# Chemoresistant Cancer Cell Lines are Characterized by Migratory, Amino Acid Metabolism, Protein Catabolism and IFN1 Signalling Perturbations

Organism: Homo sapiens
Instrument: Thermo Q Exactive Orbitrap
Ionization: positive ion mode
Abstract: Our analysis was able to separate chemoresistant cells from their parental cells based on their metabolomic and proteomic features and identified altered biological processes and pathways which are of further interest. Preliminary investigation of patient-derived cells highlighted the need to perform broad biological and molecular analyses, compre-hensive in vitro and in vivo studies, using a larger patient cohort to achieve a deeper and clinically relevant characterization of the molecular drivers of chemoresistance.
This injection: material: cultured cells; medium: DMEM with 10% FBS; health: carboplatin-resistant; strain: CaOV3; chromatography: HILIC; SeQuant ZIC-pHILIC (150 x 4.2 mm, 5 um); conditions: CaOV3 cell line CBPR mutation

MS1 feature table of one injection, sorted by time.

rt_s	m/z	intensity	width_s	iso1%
616	176.0655	3.3e6	10	-
616	263.1962	3.3e6	10	-
616	132.1573	3.3e6	13	-
616	586.2992	2.0e6	9	-
616	588.2985	9.4e5	9	-
616	288.2535	8.7e5	6	-
617	405.8067	2.1e6	13	-
618	132.8723	4.9e6	10	-
618	131.3381	4.2e6	11	-
618	312.1109	3.8e6	15	-
618	334.0926	2.9e6	9	-
618	327.1119	1.5e6	5	-
618	237.0484	2.7e6	12	-
618	346.0922	2.0e6	10	-
618	86.0987	1.6e6	11	-
618	477.1332	1.5e6	9	-
619	231.0741	3.9e6	13	-
619	392.1484	2.7e6	17	-
619	86.1058	1.5e6	10	-
619	204.1551	1.4e6	8	-
619	204.0864	1.1e6	28	-
620	115.0866	2.8e6	15	-
620	475.1352	2.3e6	9	-
620	92.1103	2.0e6	14	-
620	455.1529	8.6e5	5	-
621	453.1530	2.0e6	13	-
621	138.1158	1.7e6	5	-
621	810.6018	1.1e6	17	-
624	192.0654	2.6e6	16	-
624	584.4378	2.4e6	25	-
624	147.9782	8.9e5	19	-
625	599.4010	1.1e6	24	-
625	202.1185	1.1e6	8	-
626	130.0392	3.6e6	5	-
626	536.1266	8.7e5	5	-
628	130.0333	2.5e6	16	-
628	539.1594	2.2e6	7	-
628	144.9703	1.4e6	6	-
628	172.0797	1.2e6	14	-
628	130.0634	2.9e6	12	-
